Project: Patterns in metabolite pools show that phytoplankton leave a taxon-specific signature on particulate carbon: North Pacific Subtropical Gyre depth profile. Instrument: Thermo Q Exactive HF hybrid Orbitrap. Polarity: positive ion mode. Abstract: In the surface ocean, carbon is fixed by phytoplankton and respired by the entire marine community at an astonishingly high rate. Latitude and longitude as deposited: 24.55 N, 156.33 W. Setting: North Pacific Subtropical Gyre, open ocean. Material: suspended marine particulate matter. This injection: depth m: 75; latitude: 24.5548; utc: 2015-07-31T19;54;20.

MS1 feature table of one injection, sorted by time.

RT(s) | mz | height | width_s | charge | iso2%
176 | 276.135 | 7.0e4 | 6 | - | -
176 | 118.098 | 6.5e4 | 136 | - | -
177 | 168.077 | 8.3e4 | 154 | - | -
177 | 163.072 | 1.6e5 | 123 | - | -
177 | 171.102 | 7.8e4 | 3 | - | -
177 | 196.126 | 6.2e4 | 3 | - | -
177 | 137.096 | 5.2e4 | 11 | - | -
179 | 132.085 | 1.9e5 | 142 | - | -
179 | 161.056 | 7.4e4 | 137 | - | -
179 | 326.181 | 5.5e4 | 4 | - | -
179 | 122.045 | 5.5e4 | 112 | - | -
179 | 187.119 | 5.0e4 | 31 | - | -
179 | 99.045 | 6.1e5 | 6 | - | -
179 | 127.087 | 4.9e5 | 169 | - | -
179 | 128.107 | 4.5e5 | 154 | - | -
179 | 115.087 | 3.6e5 | 165 | - | -
179 | 158.093 | 2.9e5 | 159 | - | -
179 | 188.103 | 1.1e5 | 114 | - | -
179 | 166.098 | 9.4e4 | 162 | - | -
179 | 132.077 | 9.3e4 | 87 | - | -
179 | 292.176 | 8.5e4 | 5 | - | -
179 | 214.115 | 7.2e4 | 9 | - | -
179 | 177.087 | 7.1e4 | 70 | - | -
179 | 91.059 | 7.0e4 | 86 | - | -
179 | 197.154 | 6.9e4 | 12 | - | -
179 | 238.130 | 4.7e4 | 27 | - | -
179 | 159.102 | 4.6e4 | 4 | - | -
179 | 174.124 | 1.0e5 | 116 | - | -
179 | 131.118 | 5.4e4 | 74 | - | -
180 | 186.118 | 5.9e4 | 6 | - | -
180 | 92.071 | 5.9e4 | 126 | - | -
180 | 100.051 | 8.2e4 | 182 | - | -
180 | 393.291 | 4.8e4 | 30 | - | -
181 | 114.067 | 6.9e5 | 166 | - | -
181 | 102.055 | 6.7e5 | 157 | - | -
181 | 134.045 | 2.3e5 | 138 | - | -
181 | 180.160 | 1.2e5 | 5 | - | -
181 | 199.119 | 7.5e4 | 148 | - | -
181 | 175.072 | 7.2e4 | 126 | - | -
181 | 208.191 | 1.7e5 | 7 | - | -
181 | 97.040 | 9.0e4 | 163 | - | -
181 | 171.102 | 8.7e4 | 16 | - | -
181 | 153.066 | 5.2e4 | 44 | - | -
181 | 273.131 | 5.1e4 | 3 | - | -
181 | 173.081 | 4.5e4 | 32 | - | -
182 | 111.045 | 7.1e5 | 2 | - | -
182 | 141.047 | 6.3e5 | 2 | 1 | -
182 | 115.039 | 5.5e5 | 2 | - | -
182 | 129.055 | 4.6e5 | 1 | - | -
182 | 113.024 | 3.1e5 | 2 | - | -
182 | 129.103 | 2.6e5 | 154 | - | -
182 | 126.055 | 2.0e5 | 2 | - | -
182 | 111.056 | 1.9e5 | 169 | - | -
182 | 141.055 | 1.4e5 | 2 | - | -
182 | 142.052 | 1.0e5 | 8 | - | -
182 | 132.102 | 5.7e4 | 22 | - | -
182 | 138.055 | 5.2e4 | 8 | - | -
182 | 289.128 | 1.2e5 | 5 | - | -
182 | 149.092 | 1.0e5 | 135 | - | -
182 | 176.972 | 2.2e5 | 134 | - | -
182 | 150.085 | 8.5e4 | 6 | - | -
182 | 226.992 | 6.6e4 | 8 | - | -
182 | 99.014 | 6.3e4 | 3 | - | -
182 | 221.942 | 5.5e4 | 3 | - | -
182 | 352.197 | 4.9e4 | 6 | - | -
183 | 197.048 | 6.2e4 | 8 | - | -
183 | 203.931 | 5.1e4 | 3 | - | -
183 | 196.091 | 1.4e5 | 5 | - | -
183 | 243.183 | 5.5e4 | 6 | - | -
183 | 200.996 | 4.7e4 | 7 | - | -
184 | 143.045 | 6.3e4 | 148 | - | -
184 | 180.575 | 4.9e4 | 4 | - | -
185 | 214.064 | 6.1e4 | 6 | - | -
186 | 189.135 | 5.0e4 | 30 | - | -
186 | 95.086 | 1.8e5 | 146 | - | -
187 | 222.099 | 8.3e4 | 4 | - | -
187 | 130.534 | 5.3e4 | 2 | - | -
187 | 185.965 | 2.2e5 | 2 | - | -
187 | 99.513 | 1.5e5 | 3 | - | -
187 | 244.958 | 1.1e5 | 2 | - | -
187 | 246.955 | 8.3e4 | 2 | - | -
187 | 130.967 | 8.1e4 | 98 | - | -
187 | 99.014 | 6.9e4 | 7 | - | -
187 | 221.942 | 6.7e4 | 2 | - | -
187 | 231.970 | 6.5e4 | 8 | - | -
187 | 187.962 | 6.1e4 | 9 | - | -
187 | 114.965 | 5.4e4 | 30 | - | -
187 | 171.077 | 5.0e4 | 77 | - | -
188 | 216.095 | 1.9e5 | 5 | - | -
188 | 129.055 | 7.5e4 | 3 | - | -
188 | 457.113 | 6.4e4 | 5 | - | -
189 | 137.133 | 5.4e4 | 24 | - | -
189 | 332.218 | 5.0e4 | 4 | - | -
189 | 142.051 | 5.0e4 | 3 | - | -
190 | 135.081 | 4.7e4 | 20 | - | -
190 | 439.102 | 2.1e5 | 4 | - | -
190 | 271.227 | 6.3e4 | 151 | - | -
191 | 216.095 | 1.6e5 | 13 | - | -
191 | 130.061 | 1.6e5 | 149 | - | -
191 | 184.540 | 6.4e4 | 6 | - | -
191 | 149.056 | 6.0e4 | 119 | - | -
191 | 185.965 | 3.0e5 | 2 | - | -
191 | 244.958 | 1.6e5 | 2 | - | -
191 | 246.955 | 1.0e5 | 2 | - | -
191 | 221.942 | 9.4e4 | 2 | - | -
191 | 187.962 | 8.8e4 | 2 | - | -
191 | 97.515 | 7.0e4 | 23 | - | -
191 | 200.996 | 6.4e4 | 24 | - | -
191 | 98.014 | 5.9e4 | 24 | - | -
191 | 181.015 | 5.0e4 | 4 | - | -
191 | 90.508 | 4.9e4 | 13 | - | -
191 | 128.951 | 2.2e5 | 82 | - | -
191 | 126.972 | 1.9e5 | 2 | - | -
191 | 148.977 | 1.6e5 | 58 | - | -
191 | 355.070 | 8.9e4 | 73 | - | -
191 | 226.991 | 7.4e4 | 3 | - | -
191 | 99.014 | 6.9e4 | 2 | - | -
191 | 231.970 | 6.4e4 | 2 | - | -
191 | 203.931 | 6.2e4 | 2 | - | -
191 | 166.991 | 4.6e4 | 1 | - | -
191 | 146.961 | 8.8e4 | 36 | - | -
191 | 153.077 | 6.2e4 | 159 | - | -
192 | 433.030 | 2.3e5 | 70 | - | -
192 | 221.170 | 8.1e4 | 6 | - | -
193 | 154.061 | 5.0e4 | 74 | - | -
194 | 334.140 | 1.4e5 | 6 | - | -
194 | 99.075 | 6.1e4 | 141 | - | -
194 | 162.088 | 5.7e4 | 113 | - | -
194 | 114.559 | 4.8e4 | 9 | - | -
195 | 316.224 | 5.7e4 | 4 | - | -
195 | 142.051 | 5.2e4 | 7 | - | -
195 | 171.102 | 4.9e4 | 3 | - | -
196 | 214.116 | 4.7e4 | 2 | - | -
196 | 180.575 | 4.6e4 | 8 | - | -
196 | 141.047 | 4.2e5 | 5 | 1 | -
196 | 137.065 | 7.7e4 | 7 | - | -
196 | 302.208 | 6.9e4 | 5 | - | -
196 | 166.991 | 4.6e4 | 3 | - | -
197 | 125.091 | 1.0e5 | 150 | - | -
197 | 176.103 | 6.6e4 | 136 | - | -
197 | 138.055 | 6.2e4 | 7 | - | -
197 | 231.970 | 5.0e4 | 5 | - | -
197 | 194.041 | 4.8e4 | 12 | - | -
197 | 211.119 | 6.5e4 | 151 | - | -
197 | 132.113 | 6.0e4 | 145 | - | -
197 | 342.153 | 4.6e4 | 2 | - | -
198 | 142.939 | 4.6e4 | 13 | - | -
199 | 111.044 | 4.8e5 | 1 | - | -
199 | 145.050 | 3.6e5 | 1 | - | -
199 | 115.039 | 3.0e5 | 1 | - | -
199 | 129.055 | 2.8e5 | 1 | - | -
199 | 109.029 | 2.4e5 | 1 | - | -
199 | 123.044 | 1.5e5 | 5 | - | -
199 | 171.102 | 7.2e4 | 2 | - | -
199 | 185.117 | 6.5e4 | 59 | - | -
199 | 132.102 | 6.4e4 | 10 | - | -
199 | 196.126 | 5.6e4 | 2 | - | -
199 | 153.066 | 4.6e4 | 20 | - | -
199 | 154.134 | 9.1e4 | 152 | - | -
199 | 137.082 | 2.7e5 | 173 | 1 | -
199 | 174.088 | 1.1e5 | 144 | - | -
200 | 115.051 | 5.3e5 | 186 | - | -
200 | 216.096 | 1.6e5 | 12 | - | -
200 | 180.575 | 5.0e4 | 3 | - | -
200 | 218.975 | 4.6e4 | 2 | - | -
201 | 113.024 | 3.1e5 | 2 | - | -
201 | 447.348 | 2.9e5 | 190 | - | -
201 | 141.055 | 2.8e5 | 2 | - | -
201 | 101.060 | 2.2e5 | 2 | - | -
201 | 126.055 | 1.7e5 | 1 | - | -
201 | 144.066 | 8.4e4 | 11 | - | -
201 | 131.071 | 7.0e4 | 63 | - | -
201 | 153.091 | 1.1e5 | 42 | - | -
201 | 157.086 | 9.8e4 | 71 | - | -
201 | 171.102 | 8.7e4 | 3 | - | -
201 | 200.991 | 5.6e4 | 7 | - | -
202 | 184.986 | 3.5e5 | 6 | - | -
202 | 111.522 | 7.8e4 | 3 | - | -
202 | 95.061 | 1.2e5 | 162 | - | -
202 | 112.095 | 1.0e5 | 165 | - | -
202 | 141.114 | 9.2e4 | 157 | - | -
202 | 313.129 | 7.1e4 | 10 | - | -
202 | 185.104 | 5.2e4 | 133 | - | -
203 | 152.082 | 7.6e4 | 125 | - | -
203 | 172.072 | 6.8e4 | 124 | - | -
203 | 178.109 | 4.5e4 | 28 | - | -
203 | 113.024 | 6.3e5 | 1 | - | -
203 | 126.055 | 4.6e5 | 1 | - | -
203 | 141.047 | 3.9e5 | 1 | - | -
203 | 125.060 | 2.2e5 | 1 | - | -
203 | 110.060 | 2.1e5 | 1 | - | -
203 | 97.029 | 2.1e5 | 2 | - | -
203 | 124.040 | 1.8e5 | 1 | - | -
203 | 114.055 | 1.7e5 | 131 | - | -
203 | 155.070 | 1.2e5 | 1 | - | -
203 | 112.040 | 1.2e5 | 2 | - | -
203 | 142.051 | 1.0e5 | 2 | - | -
203 | 137.060 | 9.2e4 | 18 | - | -
203 | 151.076 | 6.6e4 | 16 | - | -
203 | 171.101 | 6.1e4 | 6 | - | -
203 | 142.086 | 5.7e4 | 24 | - | -
203 | 139.087 | 5.3e4 | 86 | - | -
203 | 197.154 | 5.0e4 | 12 | - | -
203 | 180.575 | 4.9e4 | 2 | - | -
203 | 216.095 | 2.0e5 | 9 | - | -
203 | 389.112 | 1.1e5 | 114 | - | -
203 | 352.187 | 4.9e4 | 3 | - | -
204 | 358.209 | 8.5e4 | 4 | - | -
204 | 343.137 | 5.0e4 | 2 | - | -
205 | 109.077 | 4.7e5 | 169 | - | -
205 | 183.124 | 1.5e5 | 159 | - | -
205 | 163.098 | 9.7e4 | 98 | - | -
205 | 113.108 | 5.1e5 | 170 | - | -
205 | 99.092 | 3.9e5 | 173 | - | -
205 | 115.964 | 2.0e5 | 14 | - | -
205 | 155.991 | 1.6e5 | 519 | - | -
205 | 138.995 | 1.4e5 | 36 | - | -
205 | 112.967 | 1.1e5 | 75 | - | -
205 | 98.014 | 6.9e4 | 5 | - | -
205 | 203.931 | 6.6e4 | 7 | - | -
205 | 225.991 | 5.9e4 | 84 | - | -
205 | 140.951 | 5.4e4 | 21 | - | -
205 | 114.967 | 4.9e4 | 25 | - | -
205 | 114.103 | 7.6e4 | 167 | - | -
205 | 200.991 | 6.3e4 | 3 | - | -
205 | 221.942 | 6.1e4 | 8 | - | -
205 | 195.050 | 4.6e4 | 7 | - | -
206 | 111.522 | 9.0e4 | 3 | - | -
206 | 197.048 | 7.5e4 | 15 | - | -
206 | 150.025 | 5.3e4 | 5 | - | -
206 | 180.575 | 4.9e4 | 10 | - | -
206 | 184.540 | 4.9e4 | 7 | - | -
206 | 173.117 | 4.7e4 | 11 | - | -
206 | 167.028 | 3.0e5 | 4 | - | -
207 | 151.033 | 2.5e5 | 4 | - | -
207 | 200.991 | 5.3e4 | 2 | - | -
207 | 109.029 | 5.0e5 | 1 | - | -
207 | 141.047 | 4.3e5 | 2 | 1 | -
207 | 145.050 | 3.4e5 | 1 | - | -
207 | 111.044 | 3.3e5 | 1 | - | -
207 | 115.039 | 1.7e5 | 1 | - | -
207 | 129.055 | 1.5e5 | 2 | - | -
207 | 137.065 | 7.4e4 | 5 | - | -
208 | 163.039 | 2.0e5 | 4 | - | -
208 | 213.149 | 7.0e4 | 5 | - | -
208 | 210.019 | 4.7e4 | 89 | - | -
208 | 366.203 | 7.9e4 | 4 | - | -
208 | 433.532 | 6.9e4 | 45 | - | -
208 | 396.213 | 4.6e4 | 4 | - | -
209 | 169.145 | 1.8e5 | 163 | - | -
209 | 144.077 | 1.7e5 | 171 | - | -
209 | 181.109 | 1.4e5 | 137 | - | -
209 | 101.108 | 8.0e4 | 106 | - | -
209 | 145.050 | 1.9e5 | 2 | - | -
209 | 150.103 | 1.8e5 | 165 | - | -
209 | 140.118 | 1.1e5 | 152 | - | -
209 | 171.102 | 6.0e4 | 6 | - | -
210 | 167.129 | 3.2e5 | 155 | - | -
210 | 119.061 | 1.4e5 | 2 | - | -
210 | 167.093 | 6.2e4 | 116 | - | -
210 | 102.075 | 1.3e5 | 169 | - | -
210 | 152.118 | 1.7e5 | 161 | - | -
210 | 100.059 | 6.2e4 | 142 | - | -
211 | 139.098 | 3.2e5 | 173 | - | -
211 | 142.061 | 1.0e5 | 152 | - | -
211 | 332.218 | 7.3e4 | 4 | - | -
211 | 99.014 | 5.4e4 | 5 | - | -
211 | 352.187 | 4.6e4 | 4 | - | -
211 | 141.085 | 6.8e4 | 166 | - | -
212 | 171.138 | 5.1e5 | 4 | 1 | -
212 | 94.546 | 3.2e5 | 3 | - | -
212 | 182.033 | 1.3e5 | 4 | - | -
212 | 211.131 | 9.0e4 | 3 | - | -
212 | 184.030 | 5.8e4 | 14 | - | -
212 | 142.052 | 5.8e4 | 5 | - | -
212 | 296.243 | 5.5e4 | 7 | - | -
212 | 132.102 | 5.3e4 | 17 | - | -
212 | 164.921 | 4.7e4 | 3 | - | -
212 | 180.575 | 8.4e4 | 5 | - | -
213 | 297.127 | 4.7e4 | 4 | - | -
213 | 139.988 | 4.7e5 | 23 | - | -
213 | 152.995 | 4.5e5 | 541 | - | -
213 | 185.965 | 3.2e5 | 3 | - | -
213 | 158.986 | 2.8e5 | 13 | - | -
213 | 244.958 | 2.0e5 | 2 | - | -
213 | 141.984 | 1.7e5 | 27 | - | -
213 | 226.991 | 1.2e5 | 2 | - | -
213 | 186.981 | 1.1e5 | 3 | - | -
213 | 246.955 | 1.1e5 | 3 | - | -
213 | 231.970 | 1.0e5 | 2 | - | -
213 | 187.962 | 9.2e4 | 3 | - | -
213 | 90.507 | 8.6e4 | 2 | - | -
213 | 174.957 | 8.3e4 | 12 | - | -
213 | 97.515 | 8.0e4 | 2 | - | -
213 | 221.942 | 6.5e4 | 2 | - | -
213 | 203.931 | 5.9e4 | 3 | - | -
213 | 303.884 | 5.7e4 | 7 | - | -
213 | 254.986 | 5.5e4 | 3 | - | -
213 | 239.952 | 4.9e4 | 1 | - | -
213 | 168.999 | 4.8e4 | 8 | - | -
213 | 213.960 | 4.5e4 | 3 | - | -
213 | 112.018 | 5.6e5 | 10 | - | -
213 | 137.988 | 1.4e5 | 135 | - | -
213 | 111.522 | 1.1e5 | 8 | - | -
213 | 113.017 | 7.5e4 | 10 | - | -
213 | 155.988 | 5.1e4 | 499 | - | -
213 | 214.116 | 4.7e4 | 7 | - | -
214 | 186.956 | 2.5e5 | 160 | - | -
214 | 145.050 | 2.4e5 | 2 | - | -
214 | 109.029 | 1.5e5 | 2 | - | -
214 | 115.039 | 1.4e5 | 2 | - | -
214 | 129.055 | 1.2e5 | 2 | - | -
214 | 189.959 | 7.3e4 | 88 | - | -
214 | 156.966 | 6.0e4 | 68 | - | -
214 | 336.192 | 5.7e4 | 5 | - | -
214 | 171.102 | 5.3e4 | 4 | - | -
214 | 141.047 | 4.7e5 | 2 | - | -
214 | 200.991 | 8.6e4 | 10 | - | -
214 | 302.208 | 6.3e4 | 4 | - | -
214 | 343.137 | 5.1e4 | 3 | - | -
214 | 186.076 | 4.7e4 | 4 | - | -
215 | 271.118 | 6.1e4 | 16 | - | -
215 | 334.186 | 4.7e4 | 13 | - | -
216 | 273.167 | 2.5e5 | 8 | 1 | -
216 | 111.522 | 8.9e4 | 9 | - | -
216 | 511.241 | 6.5e4 | 4 | - | -
216 | 180.574 | 5.6e4 | 3 | - | -
217 | 251.186 | 2.6e5 | 8 | - | -
217 | 142.052 | 7.0e4 | 7 | - | -
217 | 415.254 | 5.2e4 | 2 | - | -
217 | 171.101 | 5.1e4 | 5 | - | -
217 | 124.044 | 1.0e5 | 12 | - | -
217 | 316.223 | 8.9e4 | 7 | - | -
218 | 95.044 | 3.8e5 | 14 | - | -
218 | 94.546 | 3.3e5 | 7 | - | -
218 | 432.281 | 1.3e5 | 3 | - | -
218 | 396.214 | 7.1e4 | 4 | - | -
219 | 197.048 | 6.5e4 | 4 | - | -
219 | 180.575 | 6.3e4 | 3 | - | -
219 | 273.116 | 5.3e4 | 4 | - | -
220 | 109.029 | 5.0e5 | 1 | - | -
220 | 145.050 | 4.0e5 | 1 | - | -
220 | 115.039 | 3.0e5 | 1 | - | -
220 | 129.055 | 2.7e5 | 1 | - | -
220 | 113.024 | 2.3e5 | 1 | - | -
220 | 126.055 | 1.6e5 | 1 | - | -
220 | 200.038 | 1.4e5 | 2 | - | -
220 | 141.055 | 1.2e5 | 1 | - | -
220 | 216.096 | 1.6e5 | 14 | - | -
221 | 195.088 | 3.1e5 | 168 | - | -
221 | 214.115 | 6.4e4 | 7 | - | -
221 | 141.077 | 6.1e4 | 102 | - | -
221 | 178.109 | 4.7e4 | 40 | - | -
221 | 180.575 | 7.7e4 | 2 | - | -
222 | 231.116 | 4.3e5 | 1 | - | -
222 | 141.047 | 3.9e5 | 2 | - | -
222 | 145.050 | 2.7e5 | 1 | - | -
222 | 115.039 | 2.7e5 | 1 | - | -
222 | 129.055 | 2.0e5 | 1 | - | -
222 | 164.136 | 1.8e5 | 29 | - | -
222 | 109.029 | 1.7e5 | 1 | - | -
222 | 185.117 | 9.7e4 | 2 | - | -
222 | 171.102 | 5.6e4 | 4 | - | -
222 | 94.547 | 2.4e5 | 10 | - | -
222 | 188.564 | 1.8e5 | 72 | - | -
222 | 139.112 | 8.4e4 | 17 | - | -
222 | 250.180 | 7.7e4 | 4 | - | -
222 | 197.048 | 5.7e4 | 3 | - | -
222 | 195.138 | 4.5e4 | 11 | - | -
223 | 169.109 | 7.7e4 | 113 | - | -
223 | 446.260 | 7.4e4 | 3 | - | -
223 | 389.142 | 4.7e4 | 4 | - | -
223 | 180.575 | 5.7e4 | 4 | - | -
223 | 285.205 | 5.7e4 | 3 | - | -
223 | 416.250 | 3.7e5 | 3 | 1 | -
223 | 444.281 | 1.5e5 | 3 | - | -
223 | 136.087 | 1.1e5 | 69 | - | -
223 | 171.102 | 4.8e4 | 2 | - | -
224 | 112.087 | 2.8e5 | 173 | - | -
224 | 165.114 | 2.4e5 | 158 | - | -
224 | 138.103 | 2.4e5 | 117 | - | -
224 | 421.205 | 2.4e5 | 3 | 1 | -
224 | 138.066 | 2.2e5 | 183 | - | -
224 | 399.223 | 1.5e5 | 3 | - | -
224 | 206.140 | 5.6e4 | 64 | - | -
224 | 171.124 | 5.5e4 | 114 | - | -
224 | 130.098 | 2.6e5 | 164 | - | -
224 | 153.114 | 8.8e4 | 68 | - | -
224 | 354.034 | 5.9e4 | 25 | - | -
224 | 121.102 | 4.8e4 | 6 | - | -
224 | 239.089 | 2.9e5 | 4 | - | -
224 | 262.165 | 1.2e5 | 4 | - | -
224 | 331.137 | 6.7e4 | 3 | - | -
224 | 268.166 | 5.4e4 | 3 | - | -
225 | 375.163 | 5.9e5 | 3 | 1 | -
225 | 370.208 | 5.0e5 | 3 | 1 | -
225 | 398.239 | 3.5e5 | 3 | 1 | -
225 | 279.171 | 2.0e5 | 4 | 1 | -
225 | 326.181 | 6.6e4 | 3 | - | -
225 | 144.066 | 6.0e4 | 4 | - | -
